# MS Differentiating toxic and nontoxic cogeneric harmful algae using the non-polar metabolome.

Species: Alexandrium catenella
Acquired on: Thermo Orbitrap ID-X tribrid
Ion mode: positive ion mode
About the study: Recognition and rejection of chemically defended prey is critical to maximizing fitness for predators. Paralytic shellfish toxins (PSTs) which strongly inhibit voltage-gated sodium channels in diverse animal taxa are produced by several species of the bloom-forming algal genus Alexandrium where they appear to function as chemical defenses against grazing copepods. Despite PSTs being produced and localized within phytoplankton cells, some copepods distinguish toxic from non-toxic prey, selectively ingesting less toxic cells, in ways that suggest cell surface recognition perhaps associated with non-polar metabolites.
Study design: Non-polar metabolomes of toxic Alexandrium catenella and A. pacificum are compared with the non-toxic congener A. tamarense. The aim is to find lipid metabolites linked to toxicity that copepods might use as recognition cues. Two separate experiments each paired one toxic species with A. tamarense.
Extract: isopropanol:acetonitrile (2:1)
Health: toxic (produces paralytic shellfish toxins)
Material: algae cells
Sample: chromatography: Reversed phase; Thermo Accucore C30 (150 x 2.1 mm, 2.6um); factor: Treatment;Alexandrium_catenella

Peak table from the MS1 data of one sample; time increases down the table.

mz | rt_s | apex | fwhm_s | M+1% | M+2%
823.532 | 155 | 4.7e5 | 4 | 36 | 29
802.477 | 155 | 4.7e5 | 4 | 49 | -
1875.071 | 156 | 4.0e6 | 3 | 135 | 77
728.567 | 156 | 3.3e6 | 3 | 42 | 12
974.583 | 156 | 2.9e6 | 3 | 58 | 20
848.588 | 156 | 1.4e6 | 3 | 62 | 22
1880.026 | 156 | 9.9e5 | 4 | 107 | 79
830.563 | 156 | 9.8e5 | 3 | 53 | -
813.536 | 156 | 5.8e5 | 3 | 80 | -
1016.631 | 156 | 5.1e5 | 4 | 53 | -
1030.646 | 156 | 4.0e5 | 4 | 73 | -
922.560 | 156 | 3.6e5 | 10 | 70 | -
990.643 | 156 | 3.6e5 | 4 | - | -
846.573 | 156 | 1.0e6 | 4 | 49 | -
546.436 | 156 | 7.1e5 | 3 | 39 | -
378.358 | 156 | 5.6e5 | 3 | - | -
605.420 | 156 | 5.3e5 | 3 | 55 | -
776.568 | 156 | 4.4e5 | 3 | 32 | -
1020.499 | 156 | 4.3e5 | 3 | - | -
173.448 | 156 | 4.1e5 | 3 | - | -
656.531 | 156 | 4.0e5 | 2 | 34 | -
828.547 | 156 | 3.9e5 | 3 | 69 | 28
698.424 | 156 | 3.6e5 | 3 | - | -
806.557 | 157 | 9.9e5 | 3 | 56 | -
802.547 | 157 | 7.2e5 | 4 | 33 | -
756.562 | 157 | 7.1e5 | 3 | 50 | -
749.797 | 157 | 6.7e5 | 2 | 38 | -
856.578 | 157 | 5.6e5 | 4 | 41 | 35
450.379 | 157 | 5.5e5 | 4 | - | -
361.331 | 157 | 4.3e5 | 3 | - | -
455.334 | 158 | 1.6e6 | 3 | 28 | -
762.552 | 158 | 6.8e5 | 4 | 51 | -
437.345 | 158 | 6.4e5 | 3 | - | -
643.436 | 158 | 4.8e5 | 4 | 38 | -
871.589 | 158 | 4.1e5 | 2 | 61 | -
843.558 | 158 | 1.9e6 | 4 | 57 | 20
478.410 | 158 | 1.0e6 | 4 | 30 | -
385.390 | 158 | 9.5e5 | 4 | 27 | -
478.389 | 158 | 8.8e5 | 3 | - | -
386.411 | 158 | 7.2e5 | 3 | - | -
342.350 | 158 | 6.7e5 | 6 | 33 | -
414.442 | 158 | 6.6e5 | 3 | - | -
848.513 | 158 | 5.8e5 | 3 | 48 | -
786.594 | 158 | 3.9e5 | 4 | - | -
681.495 | 158 | 3.8e5 | 4 | 44 | -
414.270 | 158 | 3.7e5 | 3 | - | -
363.335 | 159 | 2.3e6 | 3 | 22 | -
703.680 | 159 | 2.2e6 | 3 | 50 | -
806.534 | 159 | 1.2e6 | 3 | 44 | 29
753.612 | 159 | 8.7e5 | 3 | 50 | -
284.295 | 159 | 7.0e5 | 4 | 18 | -
704.510 | 159 | 6.7e5 | 3 | 50 | -
936.569 | 159 | 6.5e5 | 2 | 75 | -
399.406 | 159 | 3.9e5 | 4 | - | -
659.482 | 159 | 3.7e5 | 2 | 56 | -
1044.026 | 159 | 8.0e5 | 2 | 70 | -
854.635 | 159 | 8.0e5 | 5 | 59 | 18
860.625 | 159 | 4.2e5 | 4 | 70 | -
969.497 | 159 | 3.9e5 | 4 | - | -
744.562 | 159 | 3.7e5 | 3 | 62 | -
822.529 | 160 | 9.9e5 | 8 | - | -
818.578 | 160 | 8.9e5 | 3 | - | -
1884.057 | 160 | 8.1e5 | 5 | 105 | 66
173.448 | 160 | 6.2e5 | 3 | - | -
1879.603 | 160 | 6.0e5 | 2 | 95 | -
879.675 | 160 | 5.7e5 | 3 | - | -
734.520 | 160 | 4.1e5 | 3 | 56 | -
970.698 | 160 | 4.1e5 | 4 | 72 | -
742.568 | 160 | 3.8e5 | 4 | - | -
1271.886 | 160 | 3.6e5 | 3 | - | -
888.599 | 160 | 3.4e6 | 5 | 60 | -
728.510 | 160 | 2.0e6 | 3 | 45 | 11
1709.012 | 160 | 1.1e6 | 3 | 135 | 77
868.570 | 160 | 9.7e5 | 4 | - | -
607.436 | 160 | 8.0e5 | 3 | 52 | -
1018.646 | 160 | 7.1e5 | 4 | 62 | 30
1803.072 | 160 | 5.1e5 | 3 | 163 | -
733.465 | 160 | 4.8e5 | 4 | 62 | -
976.599 | 161 | 2.9e6 | 4 | 74 | 20
726.552 | 161 | 2.6e6 | 4 | 63 | 12
974.564 | 161 | 7.7e5 | 6 | 54 | -
1032.662 | 161 | 7.5e5 | 4 | 51 | 23
875.584 | 161 | 5.5e5 | 2 | - | -
878.672 | 161 | 5.4e5 | 4 | - | -
718.547 | 161 | 4.6e5 | 3 | - | -
1727.041 | 161 | 4.2e5 | 2 | - | -
699.545 | 161 | 4.1e5 | 3 | - | -
880.540 | 161 | 4.0e5 | 2 | - | -
766.547 | 161 | 3.9e5 | 5 | 51 | -
515.394 | 161 | 8.0e5 | 3 | 32 | -
829.602 | 161 | 7.5e5 | 2 | - | -
902.509 | 161 | 7.1e5 | 4 | 70 | -
698.542 | 161 | 4.5e5 | 6 | - | -
368.425 | 162 | 3.9e6 | 3 | 23 | -
846.609 | 162 | 3.3e6 | 7 | 56 | 16
862.640 | 162 | 5.8e5 | 4 | 44 | -
537.376 | 162 | 5.1e5 | 4 | - | -
532.421 | 162 | 4.6e5 | 3 | - | -
590.445 | 162 | 4.4e5 | 3 | - | -
1168.851 | 162 | 3.9e5 | 2 | - | -
748.536 | 163 | 3.5e6 | 3 | 45 | 10
628.478 | 163 | 2.5e6 | 4 | 38 | -
828.599 | 163 | 2.2e6 | 3 | 59 | -
656.510 | 163 | 1.5e6 | 3 | 50 | -
388.342 | 163 | 1.1e6 | 6 | - | -
357.330 | 163 | 7.9e5 | 3 | - | -
593.442 | 163 | 7.5e5 | 3 | 26 | -
712.572 | 163 | 7.3e5 | 3 | 36 | -
724.557 | 163 | 5.2e5 | 3 | 53 | -
798.588 | 163 | 4.0e5 | 3 | 44 | -
783.433 | 163 | 3.9e5 | 5 | - | -
900.599 | 163 | 3.7e5 | 6 | - | -
1021.511 | 163 | 3.6e5 | 3 | 52 | -
583.415 | 163 | 3.9e6 | 4 | 48 | 9
436.342 | 163 | 3.3e6 | 4 | 25 | -
393.298 | 163 | 2.7e6 | 4 | 17 | -
730.583 | 163 | 2.0e6 | 4 | 46 | 14
633.434 | 163 | 1.8e6 | 4 | 29 | 7
478.389 | 163 | 1.5e6 | 4 | 28 | -
698.557 | 163 | 1.0e6 | 3 | 44 | -
978.666 | 163 | 9.2e5 | 3 | 65 | -
492.405 | 163 | 9.0e5 | 3 | 38 | -
800.567 | 163 | 8.4e5 | 3 | 47 | -
654.515 | 163 | 7.8e5 | 3 | - | -
458.420 | 163 | 6.4e5 | 4 | 38 | -
783.575 | 163 | 5.4e5 | 2 | 32 | -
472.436 | 163 | 4.2e5 | 3 | - | -
770.557 | 163 | 3.7e5 | 3 | - | -
866.635 | 164 | 3.3e6 | 4 | 51 | 19
413.266 | 164 | 2.9e6 | 3 | 25 | -
259.190 | 164 | 5.9e5 | 7 | - | -
434.384 | 164 | 5.4e5 | 3 | - | -
279.159 | 164 | 5.2e5 | 6 | - | -
816.589 | 164 | 4.3e5 | 2 | - | -
666.368 | 164 | 2.0e6 | 3 | 46 | 10
625.425 | 164 | 1.2e6 | 5 | 50 | -
730.526 | 164 | 1.0e6 | 4 | 45 | -
770.668 | 164 | 7.1e5 | 2 | 53 | -
610.489 | 164 | 6.4e5 | 3 | 41 | -
565.404 | 164 | 5.7e5 | 5 | - | -
665.418 | 164 | 4.9e5 | 2 | 43 | -
782.484 | 164 | 3.6e5 | 3 | 67 | -
864.656 | 165 | 3.7e6 | 4 | 60 | 18
643.293 | 165 | 3.5e6 | 2 | 32 | -
746.596 | 165 | 2.9e6 | 3 | - | -
621.311 | 165 | 2.8e6 | 3 | 37 | -
708.416 | 165 | 2.7e6 | 3 | 46 | 7
722.431 | 165 | 2.0e6 | 3 | 48 | 11
739.606 | 165 | 2.0e6 | 2 | 44 | -
759.651 | 165 | 1.7e6 | 2 | - | -
741.640 | 165 | 1.7e6 | 2 | - | -
764.606 | 165 | 1.6e6 | 2 | - | -
770.577 | 165 | 1.6e6 | 2 | 25 | -
402.339 | 165 | 1.2e6 | 2 | - | -
359.316 | 165 | 9.8e5 | 3 | 26 | -
376.342 | 165 | 7.7e5 | 3 | - | -
768.578 | 165 | 6.8e5 | 2 | - | -
702.552 | 165 | 6.2e5 | 3 | - | -
341.305 | 165 | 6.0e5 | 3 | - | -
427.195 | 165 | 4.8e5 | 2 | - | -
647.449 | 165 | 4.4e5 | 2 | - | -
661.466 | 165 | 3.7e5 | 3 | - | -
984.677 | 165 | 3.6e5 | 7 | 65 | -
578.445 | 165 | 1.7e6 | 3 | 26 | -
1150.794 | 165 | 1.6e6 | 3 | 77 | 25
396.347 | 165 | 1.5e6 | 3 | 24 | -
850.604 | 165 | 1.3e6 | 5 | 54 | -
772.500 | 165 | 1.1e6 | 3 | 50 | -
714.552 | 165 | 9.7e5 | 4 | 49 | -
758.578 | 165 | 5.9e5 | 3 | 41 | -
680.531 | 165 | 5.4e5 | 5 | - | -
732.541 | 166 | 2.7e6 | 4 | 41 | -
904.524 | 166 | 7.8e5 | 3 | 54 | -
694.466 | 166 | 4.8e5 | 2 | - | -
810.515 | 166 | 4.9e5 | 4 | - | -
850.560 | 167 | 2.6e6 | 4 | 54 | 23
886.583 | 167 | 1.1e6 | 5 | - | -
173.448 | 167 | 9.0e5 | 5 | - | -
848.624 | 167 | 7.5e5 | 4 | 64 | -
749.462 | 167 | 6.5e5 | 3 | 47 | -
587.410 | 167 | 6.4e5 | 3 | - | -
853.560 | 167 | 5.5e5 | 3 | - | -
790.785 | 167 | 5.2e5 | 3 | - | -
778.290 | 167 | 5.1e5 | 3 | - | -
622.447 | 167 | 4.9e5 | 3 | - | -
571.418 | 167 | 4.6e5 | 3 | - | -
952.651 | 167 | 4.5e5 | 10 | 45 | -
257.190 | 167 | 3.7e5 | 3 | - | -
1741.050 | 167 | 3.4e6 | 3 | 112 | 61
767.473 | 167 | 2.4e6 | 4 | 49 | 17
868.594 | 167 | 1.6e6 | 4 | 61 | -
1520.943 | 167 | 1.5e6 | 3 | 93 | 38
804.562 | 167 | 1.1e6 | 3 | - | -
173.449 | 167 | 8.6e5 | 4 | - | -
819.608 | 167 | 6.7e5 | 5 | - | -
830.541 | 167 | 5.5e5 | 3 | - | -
798.515 | 167 | 4.6e5 | 3 | - | -
829.594 | 167 | 4.5e5 | 3 | 65 | -
794.556 | 168 | 2.8e6 | 3 | 46 | 17
854.578 | 168 | 2.3e6 | 4 | 54 | 17
